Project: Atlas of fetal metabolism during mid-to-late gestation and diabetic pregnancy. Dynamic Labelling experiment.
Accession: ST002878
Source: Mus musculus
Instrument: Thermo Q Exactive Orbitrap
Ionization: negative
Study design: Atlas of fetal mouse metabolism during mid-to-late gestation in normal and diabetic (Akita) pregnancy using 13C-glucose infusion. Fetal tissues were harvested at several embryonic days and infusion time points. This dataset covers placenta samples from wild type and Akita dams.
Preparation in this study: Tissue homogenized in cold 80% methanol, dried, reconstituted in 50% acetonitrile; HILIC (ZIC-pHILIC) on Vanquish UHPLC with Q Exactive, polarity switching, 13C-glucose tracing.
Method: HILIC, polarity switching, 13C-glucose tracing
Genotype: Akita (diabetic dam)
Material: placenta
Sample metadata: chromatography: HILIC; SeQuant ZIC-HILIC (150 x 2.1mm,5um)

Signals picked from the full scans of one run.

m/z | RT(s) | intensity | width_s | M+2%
173.956 | 30 | 7.0e3 | 27 | -
133.922 | 33 | 6.1e3 | 41 | -
108.020 | 36 | 9.0e3 | 68 | -
229.918 | 36 | 7.7e3 | 38 | -
227.127 | 36 | 6.0e3 | 41 | -
248.053 | 40 | 2.4e4 | 55 | -
394.849 | 40 | 1.9e4 | 55 | -
158.943 | 40 | 1.1e4 | 52 | -
710.744 | 40 | 1.0e4 | 58 | -
297.886 | 40 | 8.5e3 | 48 | -
132.866 | 40 | 8.1e3 | 55 | -
500.813 | 40 | 6.0e3 | 34 | -
816.707 | 40 | 5.4e3 | 31 | -
286.889 | 43 | 8.5e4 | 58 | -
248.894 | 43 | 4.3e4 | 58 | -
118.950 | 43 | 2.1e4 | 58 | -
189.925 | 43 | 2.0e4 | 58 | -
460.821 | 43 | 1.2e4 | 58 | -
119.945 | 43 | 9.1e3 | 48 | -
118.898 | 43 | 7.8e3 | 31 | -
76.957 | 43 | 7.4e3 | 45 | -
392.853 | 47 | 5.6e4 | 58 | -
458.824 | 47 | 3.5e4 | 58 | -
369.968 | 47 | 1.5e4 | 61 | -
335.882 | 47 | 1.4e4 | 62 | -
134.893 | 47 | 1.1e4 | 44 | -
198.891 | 47 | 9.9e3 | 34 | -
200.888 | 47 | 7.8e3 | 34 | -
328.166 | 47 | 6.6e3 | 52 | -
776.717 | 47 | 6.5e3 | 24 | -
108.044 | 47 | 5.8e3 | 61 | -
211.107 | 47 | 5.4e3 | 41 | -
352.860 | 50 | 7.4e4 | 58 | -
92.926 | 50 | 3.1e4 | 41 | -
288.886 | 50 | 2.8e4 | 55 | -
94.924 | 50 | 2.1e4 | 41 | -
401.853 | 50 | 1.5e4 | 55 | -
329.976 | 50 | 1.5e4 | 52 | -
220.917 | 50 | 1.1e4 | 58 | -
475.931 | 50 | 9.9e3 | 61 | -
140.932 | 50 | 8.5e3 | 38 | -
251.164 | 50 | 6.9e3 | 58 | -
138.054 | 50 | 5.8e3 | 41 | -
140.984 | 50 | 5.6e3 | 41 | -
246.897 | 53 | 1.3e5 | 58 | -
180.925 | 53 | 7.3e4 | 55 | -
246.056 | 53 | 5.7e4 | 55 | -
354.857 | 53 | 2.6e4 | 58 | -
182.922 | 53 | 2.4e4 | 55 | -
295.889 | 53 | 2.2e4 | 58 | -
83.961 | 53 | 1.9e4 | 58 | -
498.816 | 53 | 1.8e4 | 55 | -
564.788 | 53 | 1.3e4 | 55 | -
238.883 | 53 | 1.2e4 | 41 | -
304.854 | 53 | 1.0e4 | 34 | -
368.834 | 53 | 9.4e3 | 41 | -
541.903 | 53 | 9.0e3 | 48 | -
226.008 | 53 | 9.0e3 | 45 | -
474.798 | 53 | 8.6e3 | 31 | -
410.819 | 53 | 8.5e3 | 34 | -
581.895 | 53 | 8.1e3 | 41 | -
306.852 | 53 | 7.9e3 | 24 | -
120.947 | 53 | 7.6e3 | 52 | -
604.780 | 53 | 6.2e3 | 41 | -
264.004 | 53 | 5.7e3 | 24 | -
330.998 | 53 | 5.0e3 | 24 | -
227.055 | 57 | 1.8e4 | 52 | -
74.960 | 57 | 1.7e4 | 58 | -
344.847 | 57 | 1.1e4 | 38 | -
240.880 | 57 | 8.0e3 | 27 | -
150.888 | 57 | 7.8e3 | 34 | -
408.827 | 57 | 7.5e3 | 52 | -
85.958 | 57 | 7.3e3 | 38 | -
297.045 | 57 | 6.4e3 | 34 | -
331.973 | 57 | 5.9e3 | 34 | -
235.132 | 57 | 5.9e3 | 17 | -
420.168 | 57 | 5.6e3 | 45 | -
196.063 | 60 | 2.8e4 | 61 | -
224.011 | 60 | 2.3e4 | 55 | -
435.939 | 60 | 1.2e4 | 61 | -
262.871 | 60 | 9.8e3 | 48 | -
302.863 | 60 | 8.3e3 | 51 | -
99.956 | 60 | 8.0e3 | 41 | -
647.867 | 60 | 7.7e3 | 45 | -
191.922 | 60 | 6.4e3 | 38 | -
208.933 | 60 | 6.1e3 | 34 | -
417.178 | 64 | 1.1e4 | 58 | -
167.052 | 67 | 1.9e4 | 24 | -
325.154 | 67 | 5.5e3 | 28 | -
92.033 | 67 | 5.3e3 | 38 | -
175.061 | 67 | 5.2e3 | 31 | -
146.034 | 71 | 5.7e3 | 55 | -
391.868 | 74 | 6.9e3 | 31 | -
258.920 | 78 | 8.7e3 | 48 | -
360.886 | 78 | 8.2e3 | 35 | -
375.867 | 78 | 7.8e3 | 28 | -
554.803 | 78 | 7.2e3 | 31 | -
378.984 | 78 | 6.4e3 | 28 | -
138.066 | 78 | 5.7e3 | 52 | -
448.840 | 81 | 7.4e3 | 21 | -
173.956 | 81 | 7.3e3 | 31 | -
280.902 | 81 | 6.9e3 | 17 | -
281.149 | 81 | 6.9e3 | 45 | -
253.905 | 81 | 6.1e3 | 31 | -
556.792 | 81 | 5.9e3 | 17 | -
426.858 | 84 | 9.5e3 | 35 | -
155.945 | 84 | 6.1e3 | 21 | -
421.017 | 84 | 6.1e3 | 14 | -
255.087 | 94 | 1.6e5 | 13 | -
653.297 | 94 | 9.5e4 | 13 | -
70.816 | 97 | 1.2e5 | 12 | -
483.271 | 97 | 1.1e5 | 12 | -
249.148 | 97 | 8.2e4 | 12 | -
235.169 | 97 | 5.7e4 | 9 | -
116.933 | 97 | 3.3e4 | 16 | -
742.536 | 100 | 1.4e5 | 15 | -
914.552 | 103 | 1.7e5 | 9 | -
864.535 | 103 | 1.1e5 | 15 | -
852.571 | 103 | 9.6e4 | 21 | -
199.132 | 103 | 8.1e4 | 33 | -
187.096 | 103 | 7.4e4 | 37 | -
926.533 | 103 | 6.5e4 | 21 | -
96.285 | 103 | 5.4e4 | 15 | -
832.567 | 103 | 4.0e4 | 21 | -
167.052 | 103 | 3.7e4 | 24 | -
211.132 | 106 | 1.9e5 | 15 | -
233.153 | 106 | 1.8e5 | 15 | -
214.143 | 106 | 1.8e5 | 12 | -
239.059 | 106 | 1.7e5 | 15 | -
141.090 | 106 | 1.7e5 | 15 | -
355.166 | 106 | 1.7e5 | 18 | -
200.128 | 106 | 1.6e5 | 12 | -
142.122 | 106 | 1.5e5 | 21 | -
826.557 | 106 | 1.5e5 | 30 | -
90.952 | 106 | 1.1e5 | 18 | -
139.111 | 106 | 1.0e5 | 15 | -
386.180 | 106 | 1.0e5 | 21 | -
854.587 | 106 | 8.5e4 | 21 | -
140.070 | 106 | 8.4e4 | 37 | -
828.571 | 106 | 8.1e4 | 27 | -
850.556 | 106 | 7.9e4 | 30 | -
93.730 | 106 | 7.1e4 | 15 | -
227.127 | 106 | 6.8e4 | 21 | -
169.085 | 106 | 4.8e4 | 27 | -
91.063 | 106 | 4.8e4 | 15 | -
431.133 | 109 | 1.7e5 | 24 | -
405.262 | 109 | 1.7e5 | 12 | -
185.117 | 109 | 7.1e4 | 27 | -
153.090 | 109 | 7.0e4 | 21 | -
221.153 | 109 | 5.8e4 | 33 | -
96.733 | 109 | 5.7e4 | 24 | -
145.049 | 109 | 5.6e4 | 37 | -
171.101 | 112 | 1.2e5 | 33 | -
198.148 | 112 | 1.0e5 | 15 | -
84.841 | 112 | 9.2e4 | 19 | -
107.049 | 112 | 8.2e4 | 19 | -
642.482 | 112 | 7.2e4 | 22 | -
697.477 | 112 | 5.1e4 | 31 | -
695.462 | 112 | 4.9e4 | 15 | -
184.133 | 115 | 1.9e5 | 18 | -
155.070 | 115 | 1.2e5 | 9 | -
419.255 | 115 | 1.2e5 | 16 | -
183.101 | 115 | 6.2e4 | 19 | -
127.075 | 115 | 6.0e4 | 40 | -
791.588 | 115 | 4.7e4 | 16 | -
166.992 | 115 | 4.5e4 | 263 | -
224.128 | 115 | 4.3e4 | 18 | -
699.492 | 115 | 3.5e4 | 19 | -
673.477 | 115 | 3.3e4 | 19 | -
149.059 | 118 | 1.9e5 | 16 | -
483.114 | 118 | 1.8e5 | 16 | -
157.085 | 118 | 7.7e4 | 37 | -
381.202 | 118 | 7.3e4 | 19 | -
184.096 | 118 | 6.9e4 | 13 | -
113.059 | 118 | 6.5e4 | 37 | -
185.080 | 118 | 3.8e4 | 42 | -
93.033 | 121 | 1.5e5 | 19 | -
235.107 | 121 | 1.2e5 | 10 | -
137.023 | 121 | 9.4e4 | 10 | -
120.044 | 121 | 6.0e4 | 10 | -
226.107 | 121 | 5.5e4 | 10 | -
156.065 | 125 | 1.7e5 | 13 | -
347.221 | 125 | 1.2e5 | 16 | -
451.088 | 125 | 1.2e5 | 13 | -
158.117 | 125 | 9.1e4 | 13 | -
170.081 | 125 | 8.4e4 | 19 | -
157.049 | 125 | 8.3e4 | 16 | -
74.023 | 125 | 7.7e4 | 16 | -
171.959 | 125 | 7.7e4 | 110 | -
215.046 | 125 | 7.5e4 | 169 | -
209.089 | 125 | 7.2e4 | 19 | -
166.956 | 125 | 5.6e4 | 29 | -
159.065 | 125 | 4.8e4 | 16 | -
138.018 | 125 | 4.4e4 | 99 | -
159.101 | 125 | 4.3e4 | 19 | -
213.076 | 125 | 3.8e4 | 16 | -
111.044 | 125 | 3.6e4 | 16 | -
187.060 | 125 | 2.9e4 | 19 | -
290.028 | 125 | 2.8e4 | 124 | -
96.968 | 125 | 2.4e4 | 36 | -
